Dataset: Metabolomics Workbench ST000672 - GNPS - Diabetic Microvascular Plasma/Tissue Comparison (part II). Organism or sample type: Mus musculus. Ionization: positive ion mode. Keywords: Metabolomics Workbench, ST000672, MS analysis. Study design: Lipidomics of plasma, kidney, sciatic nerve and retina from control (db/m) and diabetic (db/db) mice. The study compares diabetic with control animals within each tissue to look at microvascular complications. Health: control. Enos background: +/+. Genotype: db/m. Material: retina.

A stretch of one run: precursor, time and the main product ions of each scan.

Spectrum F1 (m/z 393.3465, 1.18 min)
mz,intensity
376.258,100
393.347,36
320.259,7
302.184,5
293.191,3
123.117,2
275.178,2

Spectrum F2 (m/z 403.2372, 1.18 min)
mz,intensity
403.238,100
59.061,50
280.927,26
88.114,14
298.950,12
284.267,12
245.140,11
385.317,7
385.334,7
342.922,6
342.948,6
357.161,3
342.965,3

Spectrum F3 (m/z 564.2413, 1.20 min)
mz,intensity
503.185,100
564.240,29
367.194,15
519.242,4
279.120,3
192.954,3
547.253,2

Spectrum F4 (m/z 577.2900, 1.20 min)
mz,intensity
577.283,100
560.393,10
497.428,6
59.063,5
560.364,3
539.215,3
436.262,3
414.110,3
480.400,2
480.196,1
283.176,1
165.091,1

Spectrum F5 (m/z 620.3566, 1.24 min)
mz,intensity
620.359,100
540.448,16
88.114,11
523.429,3
523.416,2
277.213,2
560.270,2
533.343,2
525.213,2
461.327,2
133.086,1
603.384,1
603.402,1
525.884,1
491.275,1
603.430,1
235.928,1
102.126,1
397.209,1
558.270,1
540.416,1
540.481,1

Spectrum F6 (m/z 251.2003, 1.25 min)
mz,intensity
149.024,100
191.175,28
174.992,15
177.055,15
209.967,11
233.195,9
209.129,8
149.058,8
190.914,8
168.067,8
131.966,7
117.092,6
177.070,5
173.970,5
135.118,5
59.049,4
121.029,4
109.101,4
88.115,4
102.133,3
192.094,3

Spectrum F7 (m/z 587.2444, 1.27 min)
mz,intensity
587.244,100
59.062,12
503.197,7
184.071,1

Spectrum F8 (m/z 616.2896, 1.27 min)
mz,intensity
616.284,100
557.172,66
88.113,59
574.166,21
599.236,16
272.260,7
338.967,5
104.108,4

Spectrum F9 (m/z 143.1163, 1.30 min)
mz,intensity
143.118,100
101.108,31
59.063,26
84.082,19
102.091,12
60.048,6
101.011,5
82.999,4
125.096,2
55.057,2
58.069,2

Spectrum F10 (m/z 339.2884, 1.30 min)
mz,intensity
158.996,100
219.015,85
98.977,66
339.284,60
102.131,56
256.967,55
321.283,45
233.156,36
278.951,30
219.029,28
180.978,28
256.958,27
252.125,23
59.063,21
127.094,20
88.119,19
322.197,16
159.036,15
279.067,15
279.087,15
227.088,13
79.061,11

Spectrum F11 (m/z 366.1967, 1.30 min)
mz,intensity
279.093,100
88.114,62
201.042,18
349.284,9
331.265,7
349.311,6
331.191,6
324.200,6
330.268,4
181.057,4
348.294,3
324.180,3
289.247,3
282.183,3
260.906,2
331.227,2

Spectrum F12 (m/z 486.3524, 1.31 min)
mz,intensity
486.353,100
88.113,58
468.366,36
100.114,33
383.124,11
469.197,8
365.339,4

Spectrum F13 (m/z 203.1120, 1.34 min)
mz,intensity
83.000,100
101.010,80
143.055,75
203.114,50
101.951,27
161.971,25
123.079,23
186.115,23
125.041,18
161.093,18
143.019,17
175.115,9
185.092,7
161.065,6
142.980,6
117.060,6
101.969,5
119.015,4
60.044,4
119.029,3
105.067,3

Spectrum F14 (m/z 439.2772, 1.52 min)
mz,intensity
327.288,100
421.277,40
88.111,16
366.240,13
169.033,11
422.344,8
89.059,8
214.956,7
256.967,6
352.178,6
210.147,6
366.356,6
316.984,5
239.150,5
254.898,5
123.118,4
214.946,4
112.999,3
240.143,3
214.976,3
152.090,2
59.060,2

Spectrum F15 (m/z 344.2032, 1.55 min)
mz,intensity
327.077,100
327.008,40
344.199,30
174.993,21
251.005,20
98.985,18
215.026,7
119.085,6
88.113,6
327.207,4
233.039,4
152.062,4
309.276,3
251.046,3
133.085,3
284.302,3
226.120,3
100.115,2

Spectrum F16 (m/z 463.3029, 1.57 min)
mz,intensity
463.298,100
88.112,16
367.196,6
342.013,4
376.262,4
367.215,3
343.214,3
314.279,3
446.114,3
383.320,2
430.086,2
428.310,2
391.211,2
345.123,1
227.049,1
445.316,1
385.149,1
377.188,1

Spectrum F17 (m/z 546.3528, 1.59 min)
mz,intensity
546.351,100
529.194,17
184.071,13
449.379,10
529.371,9
466.410,6
411.115,6
528.336,5
487.272,4
486.258,3
373.213,3
451.136,2
368.205,2
104.106,2
291.237,2
487.239,2
133.085,1
502.278,1
441.235,1
529.312,1
466.432,1
119.087,1

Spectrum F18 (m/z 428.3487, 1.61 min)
mz,intensity
368.198,100
367.192,16
100.114,10
428.350,6
88.114,4
271.154,3
369.197,2

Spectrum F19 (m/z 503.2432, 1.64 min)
mz,intensity
503.240,100
444.276,42
105.069,17
423.389,13
443.285,12
406.379,11
119.086,7
383.198,6
161.016,6
406.345,6
119.048,5
105.108,5
233.114,3
105.077,2
383.145,2
249.116,2

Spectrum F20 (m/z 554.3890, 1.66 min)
mz,intensity
496.341,100
413.307,17
184.072,12
478.334,8
494.245,5
536.306,5
431.188,4
104.106,3
492.234,2

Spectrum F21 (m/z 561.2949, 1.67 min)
mz,intensity
561.294,100
501.185,16
59.062,8
544.370,5
544.413,4
501.102,3
543.108,2
502.254,2
559.515,2
543.306,2
519.209,1
501.253,1
423.085,1
367.194,1
341.148,1
559.551,1
517.063,1
502.244,1
501.063,1
500.194,1
404.225,1
500.966,1

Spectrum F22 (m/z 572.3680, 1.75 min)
mz,intensity
572.365,100
184.073,23
215.126,6
283.260,5
513.251,3
555.206,3
512.234,3
554.353,2
555.282,2
555.410,1
554.371,1
425.192,1
367.277,1
461.015,1
554.336,1
88.113,1
166.063,1
343.199,1
146.980,1
383.234,1
570.542,1
528.181,1

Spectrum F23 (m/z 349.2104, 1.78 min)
mz,intensity
349.211,100
314.927,5
331.956,4
332.001,3
296.906,2
98.991,2
157.103,1
139.007,1
102.129,1
88.114,1

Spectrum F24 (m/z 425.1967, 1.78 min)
mz,intensity
425.197,100
408.337,14
239.149,4
338.208,3
240.158,3
343.197,2
322.310,2
88.113,2
407.327,2
407.259,2
365.194,2
240.148,1
133.084,1
408.265,1
322.331,1
375.143,1
59.062,1
326.292,1
133.094,1
260.915,1
407.392,1
216.942,1

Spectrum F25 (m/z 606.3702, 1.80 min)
mz,intensity
606.378,100
184.073,20
546.247,18
518.248,8
457.216,5
503.223,4
502.218,3
88.114,2
444.225,2
465.314,2
440.229,2
546.147,2
507.223,2
503.201,1
604.429,1
59.054,1
343.190,1
546.075,1
484.182,1
457.186,1
227.129,1

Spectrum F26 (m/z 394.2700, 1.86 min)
mz,intensity
394.271,100
377.325,18
377.264,14
195.123,8
334.169,7
88.113,3
100.113,3
89.063,2
229.935,2
271.968,1
133.085,1
303.196,1
352.204,1
151.097,1
311.183,1
376.259,1
334.064,1
177.112,1
98.976,1
149.022,1
196.146,1
150.027,1

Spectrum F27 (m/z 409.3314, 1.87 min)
mz,intensity
409.329,100
392.283,10
391.313,10
165.093,10
177.093,8
279.199,8
151.075,8
191.107,8
149.023,7
307.226,6
321.247,6
179.107,5
71.088,5
205.121,5
163.075,5
219.136,5
57.073,5
233.152,4
335.258,4
265.176,4
392.347,4
293.213,4

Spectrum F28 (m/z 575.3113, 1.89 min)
mz,intensity
575.311,100
59.063,10
515.245,3
515.151,2
517.378,1
513.216,1
573.571,1
531.097,1
471.132,1
427.197,1

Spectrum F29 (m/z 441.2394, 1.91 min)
mz,intensity
441.239,100
88.112,9
380.955,6
367.203,5
172.943,4
383.304,3
321.203,3
59.062,3
319.196,3
423.377,2
212.236,1
89.123,1
129.059,1
423.293,1
423.319,1
423.340,1
354.195,1
319.203,1
298.948,1
216.953,1

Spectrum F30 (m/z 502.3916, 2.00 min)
mz,intensity
502.385,100
100.113,42
368.190,14
443.234,8
485.355,8
133.099,7
368.208,6
367.187,5
443.257,4
83.088,4
485.302,3
485.367,3
442.243,3
442.221,2
88.113,1
91.054,1

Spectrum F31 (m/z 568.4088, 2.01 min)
mz,intensity
510.355,100
568.404,18
184.073,14
492.344,7
104.108,3

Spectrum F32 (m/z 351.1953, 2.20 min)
mz,intensity
310.168,100
351.199,34
308.156,17
151.099,9
334.308,8
152.107,6
266.184,6
197.126,6
332.942,5
309.196,5
196.140,4
333.938,4
264.159,3
255.898,3
316.925,2

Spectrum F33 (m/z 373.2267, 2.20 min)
mz,intensity
295.194,100
355.210,15
356.115,8
373.231,7
284.261,7
313.210,5
355.252,5
246.224,3
296.918,3
332.265,3
166.086,2
59.061,2

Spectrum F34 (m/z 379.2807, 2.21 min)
mz,intensity
379.279,100
361.225,14
287.239,13
269.223,9
297.195,6
245.225,6
122.950,5
279.092,4
280.099,4
295.197,4
319.155,4
187.153,3
319.192,3
305.245,3
294.154,3
278.147,3
119.087,2
344.097,2
344.296,2
137.093,2
297.185,2
296.214,2

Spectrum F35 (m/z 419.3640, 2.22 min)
mz,intensity
419.363,100
299.188,58
346.273,28
359.210,8
280.226,7
149.023,6
123.116,6
359.246,5
301.212,4
359.185,3
279.218,3
361.217,3
317.198,2
402.332,2
358.990,2
300.272,2
293.173,2
280.954,2
401.341,1
71.089,1
378.184,1
361.236,1

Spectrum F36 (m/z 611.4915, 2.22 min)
mz,intensity
295.195,100
551.433,95
355.213,4
313.205,4

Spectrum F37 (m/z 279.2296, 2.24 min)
mz,intensity
149.024,100
98.977,97
201.046,65
158.997,61
159.033,52
219.091,17
219.054,16
205.084,13
173.050,6
219.020,5
237.171,4
171.033,3
177.013,3
177.047,3
121.027,3
54.987,2
84.084,2
88.113,2

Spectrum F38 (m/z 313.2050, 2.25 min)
mz,intensity
295.194,100
149.024,26
91.056,18
313.206,11
205.087,6
296.190,2

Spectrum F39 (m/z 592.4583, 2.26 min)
mz,intensity
295.194,100
551.433,86
532.255,6
574.436,4
547.161,4
532.099,3
512.418,3
313.202,3
451.353,3
534.335,3

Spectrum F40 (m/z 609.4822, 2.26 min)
mz,intensity
295.195,100
551.431,84
184.072,27
607.414,24
510.335,19
549.293,18
468.347,14
549.432,14
395.398,12
185.072,12
592.405,10
549.127,10
353.240,8
592.386,8
569.445,8
551.469,8
453.180,7
301.203,6
551.368,5
549.481,5
59.071,3
429.113,2

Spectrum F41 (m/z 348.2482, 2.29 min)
mz,intensity
348.251,100
331.004,49
98.984,28
176.989,20
252.998,13
254.994,12
174.991,11
331.277,9
313.240,8
313.271,8
119.086,7
113.061,7
307.297,6
88.114,5
129.057,4
331.031,4
228.965,4
331.222,3
307.206,3
252.986,3
288.069,3
245.895,2

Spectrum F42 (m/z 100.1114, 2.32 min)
mz,intensity
55.057,100
100.114,98
83.087,80
53.042,5
58.070,4

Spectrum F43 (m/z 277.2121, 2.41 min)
mz,intensity
157.017,100
277.214,93
98.976,91
217.071,21
217.041,17
259.240,13
235.158,10
158.015,8
158.994,6
88.115,6
221.115,6
161.093,6
235.109,6
218.140,5
194.123,5
235.184,5
153.107,4
146.156,4
260.119,4
242.144,4
59.066,4
221.132,4

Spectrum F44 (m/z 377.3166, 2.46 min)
mz,intensity
256.965,100
377.315,25
336.187,24
317.020,8
274.977,6
214.954,3
98.977,3
340.774,2

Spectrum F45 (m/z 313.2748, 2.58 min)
mz,intensity
149.023,100
91.055,95
313.273,49
205.086,28
239.068,8
296.194,5
121.032,5
295.193,4
65.040,3
296.231,3
295.220,3
209.005,3
57.071,2
109.102,2
59.064,2

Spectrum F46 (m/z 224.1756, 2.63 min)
mz,intensity
224.176,100
207.162,25
123.060,14
182.091,12
182.126,12
150.027,11
165.046,9
141.106,9
207.183,8
165.095,7
93.068,7
165.066,6
164.116,6
82.066,5
122.072,5
121.056,5
77.042,4
182.154,2
140.116,2

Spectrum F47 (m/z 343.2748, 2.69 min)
mz,intensity
59.063,100
284.268,38
343.274,23
88.115,11
163.078,9
256.172,7
214.155,5
326.178,5
241.985,4
240.989,4
127.081,3

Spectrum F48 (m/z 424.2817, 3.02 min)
mz,intensity
323.225,100
239.149,25
308.293,13
407.337,11
383.250,10
133.085,5
364.249,5
89.061,3
353.354,3
341.237,3
325.288,3
237.146,3
407.317,2
407.423,2
379.370,2
383.277,2

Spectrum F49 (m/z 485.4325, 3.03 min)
mz,intensity
485.431,100
100.112,42
324.230,26
323.227,11
384.250,6
83.087,4
425.318,3
383.254,3
425.282,2
384.291,2
467.234,2
364.239,2
342.243,2
397.337,2
341.230,2
397.193,2
425.261,2
383.284,1
465.237,1
425.232,1
425.355,1
449.275,1

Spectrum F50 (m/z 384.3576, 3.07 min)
mz,intensity
324.230,100
59.064,22
323.227,14
255.122,14
384.363,11
297.236,6
102.127,6
88.115,6
367.278,5
100.114,5
227.131,4
288.924,4
324.182,4
367.348,3
367.260,3
367.371,3
366.306,3
343.265,3
326.307,3
311.178,3
288.938,3
297.213,3

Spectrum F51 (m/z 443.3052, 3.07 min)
mz,intensity
323.224,100
309.210,28
383.247,18
425.372,5
383.285,4
341.237,3

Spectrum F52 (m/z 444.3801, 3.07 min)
mz,intensity
444.382,100
324.231,54
59.063,26
100.114,26
323.228,25
310.211,19
426.367,18
384.253,17
309.206,8
383.245,7
399.254,7
342.230,6
427.305,5
185.114,5
427.318,4
256.261,3
315.183,3
384.280,2
384.290,2
83.091,2
133.088,2
88.113,2

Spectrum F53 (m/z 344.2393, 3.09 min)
mz,intensity
327.078,100
327.008,38
344.241,21
98.984,17
251.000,12
174.995,11
327.202,7
251.048,6
153.070,5
215.025,5
233.036,4
252.176,4
152.062,3
173.131,3
243.227,2
177.160,2
197.126,2

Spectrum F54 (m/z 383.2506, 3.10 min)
mz,intensity
323.226,100
383.253,19
341.235,3

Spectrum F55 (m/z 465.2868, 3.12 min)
mz,intensity
405.230,100
323.224,29
418.364,10
465.287,6
430.269,6
396.386,5
383.242,3
383.278,3
405.324,3
341.243,3
364.256,3
423.231,2

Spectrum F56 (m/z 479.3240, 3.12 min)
mz,intensity
479.326,100
88.113,26
309.210,22
419.226,15
59.063,12
323.222,6
89.116,5
443.268,5
383.242,4
419.156,3
441.186,2
392.233,2
98.100,2
383.226,2
443.200,2
438.243,2
323.237,2
383.280,1
421.252,1
89.126,1
173.079,1

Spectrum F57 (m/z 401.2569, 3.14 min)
mz,intensity
323.227,100
341.100,29
383.325,21
364.872,21
384.280,14
316.193,13
383.279,12
365.315,12
59.062,12
272.150,10
383.300,9
272.167,9
341.156,9
325.281,9
271.152,8
382.871,7
383.241,7
312.295,6
312.312,6
292.266,6
383.259,5
161.132,5

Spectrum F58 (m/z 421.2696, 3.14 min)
mz,intensity
421.267,100
169.025,55
339.202,48
338.207,25
326.044,20
309.213,19
113.000,16
380.235,11
380.222,10
314.007,9
321.143,9
281.014,6
386.341,6
313.000,5
310.050,5
337.197,5
257.000,4
59.065,3
311.229,3
298.013,3
356.102,3
386.320,2

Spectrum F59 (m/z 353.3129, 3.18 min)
mz,intensity
353.315,100
308.294,3
59.065,2
127.085,2
335.169,1
312.269,1
266.163,1
128.109,1
99.066,1
351.303,1
336.223,1
123.119,1
236.197,1
195.125,1
84.087,1

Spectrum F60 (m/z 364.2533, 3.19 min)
mz,intensity
329.295,100
323.227,79
347.306,71
255.261,12
254.254,9
327.290,8
341.239,5
253.255,3
273.268,3
109.100,3
81.073,2
346.325,2
328.281,2
346.296,2
